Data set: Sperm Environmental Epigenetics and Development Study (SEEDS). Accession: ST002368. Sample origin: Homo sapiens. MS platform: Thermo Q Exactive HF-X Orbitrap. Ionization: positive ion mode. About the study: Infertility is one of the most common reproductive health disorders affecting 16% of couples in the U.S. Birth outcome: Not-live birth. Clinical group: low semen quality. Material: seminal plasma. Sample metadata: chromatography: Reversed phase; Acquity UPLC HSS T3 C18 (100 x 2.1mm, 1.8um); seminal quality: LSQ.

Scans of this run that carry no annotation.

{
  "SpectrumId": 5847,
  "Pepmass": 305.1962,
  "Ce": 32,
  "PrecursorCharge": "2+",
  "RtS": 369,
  "peak_mz": [130.050, 84.044, 415.296, 148.060, 417.312, 433.306, 272.673, 102.055, 416.299, 435.319, 84.081, 286.669, 332.222, 85.029, 233.161, 334.237, 418.308, 255.670, 287.677, 232.152, 147.076, 131.055, 273.681, 397.283],
  "y": [999, 472, 293, 154, 139, 97, 97, 96, 93, 90, 89, 64, 63, 62, 50, 50, 49, 48, 48, 47, 46, 45, 45, 43]
}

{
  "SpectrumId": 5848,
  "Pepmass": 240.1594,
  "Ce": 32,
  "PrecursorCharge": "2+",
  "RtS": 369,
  "peak_mz": [222.149, 200.154, 231.154, 84.081, 222.650, 144.110, 200.657, 173.113, 187.110, 165.115, 166.104, 209.159, 151.117, 55.055, 231.656, 113.096, 226.046, 213.143, 382.274, 204.138, 86.097, 69.070, 156.111, 345.255, 201.124, 227.022, 200.193],
  "y": [999, 540, 285, 220, 211, 153, 152, 135, 114, 112, 104, 92, 84, 77, 74, 71, 60, 60, 57, 51, 51, 49, 48, 45, 44, 43, 43]
}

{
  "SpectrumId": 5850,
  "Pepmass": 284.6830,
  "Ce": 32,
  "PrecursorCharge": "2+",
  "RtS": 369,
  "peak_mz": [188.068, 138.053, 275.676],
  "y": [999, 208, 41]
}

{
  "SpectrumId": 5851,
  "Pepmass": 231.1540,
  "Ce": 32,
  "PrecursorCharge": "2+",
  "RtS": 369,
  "peak_mz": [222.149, 200.154, 84.081, 222.651, 144.110, 173.113, 213.144, 166.104, 200.656, 231.158, 165.116, 55.054, 191.149, 151.118, 187.109, 69.070, 86.097, 426.265, 113.097, 382.275, 131.083, 204.139, 345.256, 67.055, 216.140, 226.123, 157.102, 156.110, 144.612, 201.125, 170.126, 165.618, 270.188, 191.652, 166.607, 187.612],
  "y": [999, 728, 404, 278, 235, 232, 214, 208, 196, 138, 131, 127, 115, 115, 113, 109, 105, 97, 95, 86, 84, 80, 74, 71, 57, 56, 56, 54, 54, 53, 52, 50, 50, 46, 45, 45]
}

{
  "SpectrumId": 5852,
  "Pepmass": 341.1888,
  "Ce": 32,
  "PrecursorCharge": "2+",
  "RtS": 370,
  "peak_mz": [201.124, 156.077, 110.071, 86.096, 454.242, 88.040, 87.056, 272.216, 261.651, 137.097, 465.270, 229.119, 269.160, 183.114, 156.103, 186.089, 84.081, 238.650, 141.103, 158.090, 332.238, 176.093, 98.096, 222.169, 275.653, 323.235, 437.214, 135.081, 99.008, 488.378, 262.154, 293.660, 112.113, 272.719, 98.023, 81.034],
  "y": [999, 831, 403, 401, 223, 166, 157, 144, 139, 138, 129, 112, 106, 103, 95, 91, 90, 79, 75, 74, 71, 70, 65, 63, 62, 59, 59, 59, 54, 51, 50, 49, 47, 44, 41, 41]
}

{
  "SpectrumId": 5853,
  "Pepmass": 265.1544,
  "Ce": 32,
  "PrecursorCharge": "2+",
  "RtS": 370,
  "peak_mz": [255.643, 120.081, 116.071, 117.074, 121.084, 118.075, 122.088, 232.640, 241.646, 110.071, 256.145, 70.065, 156.078, 69.070, 199.599, 242.151, 233.145, 246.636, 223.636, 206.608, 164.579, 208.605, 71.069, 111.075],
  "y": [999, 840, 828, 722, 648, 627, 333, 330, 250, 214, 185, 113, 78, 78, 70, 70, 69, 68, 54, 52, 47, 44, 42, 41]
}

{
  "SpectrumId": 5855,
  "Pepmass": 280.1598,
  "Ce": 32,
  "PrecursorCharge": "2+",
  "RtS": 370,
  "peak_mz": [271.154, 60.045, 280.156, 299.062, 271.657, 222.117, 426.276, 215.110, 134.045, 88.040, 110.072, 236.116, 106.050, 248.151, 408.265, 262.143, 397.291, 114.104, 454.263, 239.146, 204.636, 244.121, 208.121, 81.070, 257.158, 222.622, 247.660, 328.212, 71.164, 310.198, 211.753, 356.187, 76.678, 234.152, 141.603, 58.761],
  "y": [999, 420, 354, 317, 283, 245, 212, 188, 160, 150, 148, 142, 139, 134, 129, 100, 89, 88, 86, 81, 72, 72, 68, 59, 57, 56, 53, 53, 52, 49, 47, 47, 47, 46, 46, 44]
}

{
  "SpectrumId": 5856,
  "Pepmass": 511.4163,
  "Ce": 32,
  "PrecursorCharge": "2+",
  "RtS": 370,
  "peak_mz": [110.071, 136.076, 84.044, 209.139, 86.096, 507.237, 182.081, 165.055, 164.118, 237.134, 506.985, 84.081, 72.081, 201.126, 499.985, 111.073, 83.060, 334.153, 216.534, 129.104, 352.161, 595.523, 130.064, 475.563, 116.056, 761.559, 112.822, 88.038],
  "y": [999, 347, 290, 252, 169, 147, 128, 111, 109, 107, 99, 93, 81, 80, 72, 69, 66, 62, 56, 56, 55, 53, 51, 51, 50, 47, 43, 40]
}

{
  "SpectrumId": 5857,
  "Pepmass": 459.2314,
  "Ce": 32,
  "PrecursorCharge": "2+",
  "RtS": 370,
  "peak_mz": [120.081, 110.071, 70.065, 129.103, 84.044, 84.081, 459.229, 136.076, 228.143, 227.140, 101.072, 235.121, 102.056, 204.100, 86.097, 477.731, 256.137, 240.136, 526.268, 112.112, 371.171, 370.175, 121.084, 207.121, 166.060, 255.138, 456.732, 216.098, 221.104, 129.123, 72.082, 182.081, 165.054, 105.067, 514.657, 223.109],
  "y": [999, 525, 418, 413, 361, 347, 244, 199, 124, 116, 112, 109, 109, 69, 66, 65, 63, 62, 59, 57, 56, 54, 54, 53, 51, 51, 50, 50, 50, 49, 47, 45, 44, 43, 43, 43]
}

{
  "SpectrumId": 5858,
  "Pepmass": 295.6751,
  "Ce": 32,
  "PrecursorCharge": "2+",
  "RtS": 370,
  "peak_mz": [130.050, 415.295, 84.045, 148.061, 416.298, 332.220, 84.081, 273.156, 272.672, 102.055, 112.112, 417.306, 397.283, 398.272, 286.669, 244.169, 85.028, 264.218, 232.149, 110.071, 199.146, 130.072, 273.226, 264.715, 58.065, 120.081, 254.661, 278.163, 250.895],
  "y": [999, 594, 472, 187, 132, 130, 122, 109, 104, 100, 90, 78, 71, 64, 64, 64, 59, 55, 54, 54, 51, 49, 44, 42, 42, 42, 42, 42, 40]
}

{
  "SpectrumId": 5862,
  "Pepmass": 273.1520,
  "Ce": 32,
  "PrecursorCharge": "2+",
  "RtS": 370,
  "peak_mz": [255.142, 264.147, 255.643, 264.649, 232.139, 110.071, 241.144, 199.098, 156.077, 206.106, 176.095, 232.641, 208.101, 246.140, 167.091, 223.133, 164.076, 183.103, 152.077, 241.645, 69.070],
  "y": [999, 846, 278, 236, 217, 201, 171, 92, 70, 68, 64, 60, 59, 52, 51, 49, 48, 48, 45, 42, 41]
}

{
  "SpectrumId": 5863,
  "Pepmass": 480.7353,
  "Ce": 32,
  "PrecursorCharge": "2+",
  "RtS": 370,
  "peak_mz": [84.081, 436.324, 351.236, 85.084, 110.072, 187.108, 72.081, 462.304, 86.097, 129.102, 101.107, 120.082, 186.124, 532.276, 70.066, 84.045, 193.171, 746.367, 194.173, 333.226, 463.299, 215.101, 647.299, 237.161, 221.140, 350.230, 238.165, 435.311, 156.077, 179.153, 220.130, 214.119, 437.333, 201.124, 108.081, 169.100],
  "y": [999, 472, 241, 212, 209, 198, 174, 171, 167, 163, 148, 144, 143, 115, 108, 108, 105, 103, 102, 79, 77, 69, 63, 59, 58, 56, 52, 52, 51, 51, 50, 48, 46, 46, 46, 45]
}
